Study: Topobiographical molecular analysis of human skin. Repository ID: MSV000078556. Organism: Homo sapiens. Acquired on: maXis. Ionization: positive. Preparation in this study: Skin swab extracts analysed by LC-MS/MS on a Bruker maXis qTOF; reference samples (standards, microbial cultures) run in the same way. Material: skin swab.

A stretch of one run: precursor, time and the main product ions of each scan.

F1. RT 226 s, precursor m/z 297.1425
|m/z|rel_int|
|---|---|
|99.0768|117|
|103.0717|120|
|109.0629|108|
|123.0801|85|
|125.0555|111|
|165.0684|105|
|177.0869|167|
|177.1593|91|
|197.0580|117|
|197.1157|111|
|199.0754|100|
|209.1157|155|
|210.1174|144|
|211.0714|155|
|223.0718|91|
|237.0889|208|
|239.2359|226|
|251.0992|155|
|257.2451|999|
|258.2471|237|
|275.2563|313|
|276.2606|88|
|277.1853|94|
|279.1376|331|
|279.1921|123|
|280.1386|100|
|289.1458|88|
|295.1846|126|

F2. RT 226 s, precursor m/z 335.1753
|m/z|rel_int|
|---|---|
|93.0715|432|
|106.0383|567|
|121.1052|477|
|133.1004|432|
|149.0602|953|
|150.0614|999|
|151.0571|432|
|151.0806|500|
|153.1265|477|
|163.1104|454|
|165.0919|522|
|173.1191|432|
|183.1001|522|
|184.0105|726|
|225.1196|545|
|275.1968|432|
|278.1500|522|
|279.2984|500|
|282.1866|477|
|299.1912|477|
|303.3080|522|
|317.2065|500|
|318.1065|500|
|333.1642|454|

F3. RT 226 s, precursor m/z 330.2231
|m/z|rel_int|
|---|---|
|105.0328|106|
|117.9966|77|
|125.0556|64|
|148.0858|87|
|149.0588|999|
|150.0623|164|
|155.1086|64|
|167.0647|64|
|183.1431|71|
|183.9997|71|
|184.0995|64|
|191.1581|80|
|193.1590|71|
|196.1687|84|
|202.1250|64|
|209.1162|270|
|211.0951|84|
|211.1326|67|
|215.1556|74|
|221.0928|71|
|233.0546|71|
|248.1110|71|
|266.9806|74|
|271.0993|77|
|283.0791|67|
|293.1760|87|
|295.1882|440|
|311.1423|74|

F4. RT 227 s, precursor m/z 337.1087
|m/z|rel_int|
|---|---|
|97.0627|23|
|125.1289|25|
|137.0586|21|
|151.0914|26|
|167.1085|26|
|178.1038|21|
|179.0736|23|
|183.0974|22|
|203.1411|26|
|221.1176|26|
|226.2188|25|
|232.1087|27|
|239.2445|22|
|261.2681|22|
|273.1724|22|
|275.1639|23|
|279.1291|22|
|308.0249|22|
|315.0997|26|
|331.2392|22|
|334.2348|23|
|335.1803|301|
|335.2273|19|
|337.1039|999|

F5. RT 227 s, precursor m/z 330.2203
|m/z|rel_int|
|---|---|
|93.0677|56|
|105.0347|217|
|105.0660|56|
|106.0383|61|
|139.0887|53|
|149.0591|999|
|149.0965|61|
|150.0615|164|
|152.0607|61|
|171.0745|58|
|181.1201|64|
|197.0218|56|
|197.1111|82|
|209.1179|138|
|210.1152|69|
|239.1615|61|
|240.0910|66|
|243.1164|58|
|249.1205|66|
|249.1801|58|
|259.1738|58|
|277.1808|109|
|295.1883|342|
|296.1877|101|
|297.0767|82|
|297.1692|61|
|303.1661|72|
|311.1278|61|

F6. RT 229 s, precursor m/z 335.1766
|m/z|rel_int|
|---|---|
|105.0337|337|
|128.1380|283|
|129.0511|270|
|130.9872|310|
|135.0804|270|
|136.9329|256|
|137.0621|283|
|149.0591|999|
|150.0616|891|
|155.1086|256|
|165.0613|365|
|191.0455|283|
|205.1182|310|
|240.0448|297|
|245.1480|297|
|287.1277|337|
|293.2578|391|
|294.1779|351|
|295.0412|202|
|314.0912|256|
|315.1184|310|
|317.2243|256|
|324.2100|297|
|333.1685|445|

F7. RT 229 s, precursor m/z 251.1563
|m/z|rel_int|
|---|---|
|115.9561|64|
|117.9967|69|
|121.0593|69|
|177.1261|58|
|189.1240|66|
|189.1568|69|
|197.1335|72|
|198.0110|58|
|211.9742|61|
|217.0768|72|
|231.1405|69|
|233.1460|113|
|244.0597|61|
|248.0015|69|
|249.1143|55|
|249.1458|113|
|251.1597|999|

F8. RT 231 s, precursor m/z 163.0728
|m/z|rel_int|
|---|---|
|105.0321|999|
|106.0362|146|
|115.0565|53|
|117.0376|64|
|121.9710|51|
|122.9743|64|
|131.0478|64|
|138.9853|56|
|139.9774|77|
|141.9736|56|
|146.9703|56|
|163.0738|620|

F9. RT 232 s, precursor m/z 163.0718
|m/z|rel_int|
|---|---|
|105.0326|999|
|106.0137|67|
|106.0366|200|
|119.0486|51|
|119.0866|56|
|129.0173|49|
|134.0540|54|
|135.0434|59|
|137.0470|67|
|139.9765|51|
|146.1062|51|
|155.0591|69|
|163.0744|607|

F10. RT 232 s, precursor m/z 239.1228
|m/z|rel_int|
|---|---|
|87.0813|27|
|105.0320|557|
|106.0366|20|
|113.0563|20|
|123.0802|24|
|130.1625|24|
|133.1050|21|
|135.0434|21|
|157.0584|21|
|163.0751|999|
|163.1181|25|
|164.0771|148|
|176.0746|27|
|179.1109|22|
|180.1448|30|
|181.0800|20|
|205.1153|21|
|208.0816|28|
|215.0420|27|
|219.0990|28|
|223.1361|25|
|229.1408|24|
|239.1235|39|

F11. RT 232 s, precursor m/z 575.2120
|m/z|rel_int|
|---|---|
|113.0923|80|
|139.0583|73|
|149.0990|76|
|191.0703|70|
|211.1616|86|
|213.1018|83|
|229.0625|80|
|238.0927|73|
|249.1456|90|
|261.1100|319|
|297.2035|70|
|298.0027|73|
|329.1006|73|
|335.1898|106|
|337.1035|999|
|337.1488|70|
|337.1890|73|
|338.1073|196|
|339.1036|133|
|340.0648|76|
|355.1281|70|
|357.2030|83|
|365.1342|262|
|366.1299|110|
|367.1158|80|
|399.1325|83|
|476.1578|126|
|508.1082|90|

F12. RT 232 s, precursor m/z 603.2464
|m/z|rel_int|
|---|---|
|97.0608|62|
|121.0615|62|
|174.1094|98|
|179.0391|62|
|215.1382|62|
|217.1580|77|
|238.1388|65|
|261.1119|160|
|302.9793|77|
|337.1015|65|
|341.1325|68|
|364.1771|62|
|365.1342|999|
|365.1899|62|
|366.1411|245|
|367.1414|142|
|371.2453|68|
|394.1276|77|
|428.1488|65|
|428.2517|77|
|431.2109|62|
|433.1535|62|
|505.1681|68|
|511.0524|65|
|522.6551|71|
|553.3417|68|
|584.7979|62|
|601.2867|71|

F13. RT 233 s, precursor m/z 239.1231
|m/z|rel_int|
|---|---|
|99.0769|22|
|105.0325|507|
|106.0365|52|
|120.0508|23|
|125.0911|22|
|138.9645|21|
|162.9252|22|
|163.0739|999|
|164.0776|218|
|172.9947|23|
|208.1103|24|
|209.0981|26|
|237.1113|28|
|237.2045|21|

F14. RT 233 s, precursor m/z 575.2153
|m/z|rel_int|
|---|---|
|95.0828|52|
|121.0987|44|
|124.0548|48|
|125.0917|42|
|132.0497|46|
|201.0694|40|
|208.0816|48|
|221.0840|40|
|235.0105|40|
|261.1083|419|
|262.1165|60|
|263.1193|48|
|279.1524|42|
|279.2000|44|
|334.1258|42|
|336.2661|40|
|337.1042|999|
|338.1086|303|
|339.1071|74|
|339.2257|44|
|348.9767|40|
|362.7519|42|
|365.1342|42|
|367.1234|46|
|385.1799|60|
|409.2088|46|
|463.1160|52|
|499.2868|56|

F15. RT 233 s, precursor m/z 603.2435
|m/z|rel_int|
|---|---|
|119.0877|49|
|141.0677|43|
|178.9965|39|
|193.0514|45|
|194.0360|41|
|229.0686|47|
|261.1095|310|
|305.0453|39|
|353.2049|41|
|363.1393|43|
|365.1354|999|
|366.1357|256|
|367.1414|55|
|367.1768|41|
|369.2178|41|
|371.1802|39|
|385.1368|47|
|415.1342|51|
|429.5075|51|
|440.0955|39|
|443.0283|43|
|453.1879|41|
|456.7671|41|
|509.3639|47|
|533.6943|49|
|566.0081|43|
|571.3229|45|
|601.3664|53|

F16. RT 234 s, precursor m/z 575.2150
|m/z|rel_int|
|---|---|
|125.0955|49|
|134.1047|47|
|145.0627|51|
|151.0718|51|
|157.0359|45|
|177.0838|45|
|207.1420|57|
|241.0839|47|
|247.0787|55|
|261.1077|190|
|262.1122|72|
|309.1460|45|
|321.9978|55|
|335.1441|49|
|335.1787|63|
|336.8022|57|
|337.1033|999|
|338.1080|180|
|365.1315|86|
|366.1259|51|
|371.1265|45|
|379.2018|70|
|395.1900|49|
|418.1168|49|
|519.3014|65|
|539.2917|53|
|543.4943|47|
|561.9852|49|

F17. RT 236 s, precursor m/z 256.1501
|m/z|rel_int|
|---|---|
|105.0322|173|
|106.0343|33|
|163.0738|999|
|164.0789|102|
|186.1229|22|
|209.0704|23|
|239.1264|25|

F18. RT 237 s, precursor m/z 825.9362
|m/z|rel_int|
|---|---|
|167.0931|594|
|175.1103|702|
|201.1314|648|
|209.1182|594|
|212.1769|594|
|219.1289|621|
|237.1294|864|
|243.8920|594|
|245.8912|783|
|258.9434|621|
|260.1253|756|
|262.9128|594|
|263.8979|999|
|272.9390|594|
|299.9208|675|
|317.9330|621|
|323.1119|864|
|369.2063|648|
|447.7612|783|
|467.9379|621|
|489.3015|675|
|534.3420|648|
|563.9382|675|
|572.9540|729|
|609.0109|702|
|611.1962|621|
|628.0373|675|
|777.4610|621|

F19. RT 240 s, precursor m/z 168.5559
|m/z|rel_int|
|---|---|
|91.0552|208|
|95.0867|297|
|97.1019|218|
|99.0423|979|
|101.0211|445|
|101.0377|198|
|105.0320|999|
|105.0660|218|
|106.0363|237|
|107.0821|939|
|111.0444|564|
|111.0737|218|
|115.0397|218|
|117.0720|208|
|125.0956|386|
|125.9825|218|
|133.0164|168|
|135.0797|821|
|144.0611|228|
|149.0091|257|
|149.0455|218|
|153.0934|366|
|164.0564|218|
|166.0575|445|
|167.0468|228|

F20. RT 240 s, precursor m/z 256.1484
|m/z|rel_int|
|---|---|
|103.0723|26|
|105.0330|268|
|106.0357|28|
|163.0741|999|
|164.0776|126|
|239.1239|35|

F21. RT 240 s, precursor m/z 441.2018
|m/z|rel_int|
|---|---|
|115.0501|393|
|119.0833|393|
|123.0405|357|
|123.0802|393|
|141.0889|393|
|185.1694|357|
|197.0107|357|
|211.0287|375|
|238.1142|375|
|240.1403|428|
|241.1396|428|
|243.0792|375|
|255.1217|410|
|261.0368|410|
|267.1269|446|
|278.9597|375|
|299.0916|428|
|304.1085|375|
|305.1703|375|
|361.1065|375|
|369.1516|375|
|395.1545|393|
|398.2433|482|
|403.2182|410|
|407.2124|393|
|409.2651|428|
|427.2339|517|
|439.2170|999|

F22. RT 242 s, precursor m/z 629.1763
|m/z|rel_int|
|---|---|
|168.9797|95|
|179.0006|146|
|195.1189|91|
|197.0098|387|
|209.0830|118|
|210.7920|99|
|215.0192|237|
|216.0273|95|
|219.0321|158|
|249.0390|91|
|277.0807|91|
|284.1306|95|
|295.0807|272|
|305.8446|95|
|313.0926|194|
|313.1426|103|
|328.1527|95|
|369.1988|91|
|382.1967|99|
|391.0236|95|
|391.0680|403|
|409.0779|999|
|410.0815|142|
|412.0694|107|
|417.1419|107|
|432.1073|91|
|518.5498|95|
|523.1644|99|

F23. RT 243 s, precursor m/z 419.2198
|m/z|rel_int|
|---|---|
|91.0552|74|
|111.0821|76|
|125.0960|69|
|139.0747|71|
|210.1142|71|
|213.1096|593|
|214.1122|153|
|217.1423|158|
|227.1261|825|
|228.1293|92|
|231.1216|440|
|245.1355|540|
|246.1369|97|
|285.1367|69|
|300.2790|66|
|304.0738|71|
|318.2166|79|
|331.2247|66|
|365.1869|69|
|383.2046|335|
|384.2108|74|
|387.2329|82|
|394.1315|71|
|401.2168|999|
|402.2153|216|
|403.2192|90|
|417.1731|95|
|417.2473|90|

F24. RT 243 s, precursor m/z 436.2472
|m/z|rel_int|
|---|---|
|91.0514|78|
|97.0647|78|
|99.0432|89|
|107.0809|78|
|122.0588|86|
|173.0545|89|
|180.0407|78|
|186.0578|86|
|213.1113|389|
|214.1141|193|
|215.0536|78|
|227.1246|581|
|228.1281|114|
|231.1199|318|
|240.0078|78|
|245.1358|478|
|251.1266|100|
|288.1460|78|
|318.1705|78|
|321.1208|86|
|383.2016|200|
|384.2140|118|
|385.2850|86|
|385.6871|93|
|387.2348|86|
|401.2177|999|
|402.2161|278|
|404.2154|82|

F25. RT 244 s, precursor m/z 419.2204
|m/z|rel_int|
|---|---|
|125.0957|65|
|157.0829|80|
|163.0748|57|
|171.0982|71|
|172.1136|65|
|175.0938|59|
|181.0477|42|
|189.1117|111|
|213.1120|450|
|214.1148|53|
|217.1418|77|
|227.1267|571|
|228.1296|82|
|231.1221|383|
|235.0347|42|
|245.1366|334|
|246.1411|70|
|247.1411|53|
|258.0961|56|
|261.1133|49|
|302.1387|62|
|369.2275|63|
|383.2047|456|
|384.2048|63|
|387.2371|213|
|401.2152|999|
|402.2167|414|
|403.2200|79|

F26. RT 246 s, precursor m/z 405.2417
|m/z|rel_int|
|---|---|
|95.0459|44|
|107.0829|51|
|125.0911|127|
|127.1115|42|
|143.0996|85|
|169.0648|42|
|171.0990|61|
|175.1102|47|
|181.1226|44|
|189.1103|92|
|199.1286|96|
|217.1407|317|
|218.0729|45|
|218.1447|98|
|220.1565|42|
|227.1269|483|
|228.1326|65|
|245.1355|420|
|246.1433|94|
|313.1932|65|
|365.1282|56|
|365.3805|54|
|365.6656|47|
|369.2263|373|
|370.2302|82|
|387.2360|999|
|388.2409|202|
|389.2377|89|

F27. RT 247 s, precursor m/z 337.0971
|m/z|rel_int|
|---|---|
|91.0532|699|
|105.0354|799|
|109.0629|733|
|110.0639|699|
|116.9966|733|
|125.0932|733|
|128.1087|733|
|136.9677|832|
|152.0655|699|
|157.0857|832|
|163.0775|666|
|167.1032|733|
|167.9911|866|
|189.1020|866|
|197.0161|666|
|211.1066|899|
|223.8714|699|
|231.1342|766|
|241.2505|733|
|250.9783|699|
|253.0994|866|
|273.1425|699|
|285.0090|999|
|287.1814|733|
|295.9946|766|
|301.1373|733|
|303.0413|766|
|321.2453|699|

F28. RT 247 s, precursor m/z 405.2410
|m/z|rel_int|
|---|---|
|97.0993|27|
|105.0680|23|
|116.9644|21|
|125.0953|55|
|171.1007|59|
|189.1102|81|
|190.1179|30|
|217.1417|238|
|218.1467|42|
|227.1255|162|
|228.1311|32|
|245.1364|199|
|246.1408|40|
|247.1434|37|
|313.1998|23|
|369.2269|245|
|370.2269|45|
|387.2354|999|
|387.2894|24|
|388.2401|207|
|389.2419|36|

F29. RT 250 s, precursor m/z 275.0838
|m/z|rel_int|
|---|---|
|117.9988|70|
|123.0767|70|
|145.0986|67|
|149.1314|91|
|185.1504|67|
|187.1659|77|
|190.1259|77|
|199.0025|84|
|199.1455|81|
|203.1354|91|
|210.2351|81|
|217.1550|67|
|219.1930|67|
|233.1032|67|
|253.1090|109|
|257.2035|88|
|257.2465|355|
|258.2513|200|
|259.1801|74|
|264.9929|70|
|275.0863|999|

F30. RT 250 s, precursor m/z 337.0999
|m/z|rel_int|
|---|---|
|93.0696|35|
|100.0727|30|
|115.0095|42|
|123.0779|33|
|145.1153|30|
|175.1550|27|
|187.1006|42|
|195.0564|28|
|207.1333|27|
|221.1726|28|
|277.1164|34|
|278.1367|28|
|278.2660|28|
|287.0434|30|
|291.1710|35|
|303.1556|28|
|303.2249|27|
|314.2708|35|
|319.1641|28|
|335.1476|41|
|335.2217|125|
|337.1039|999|
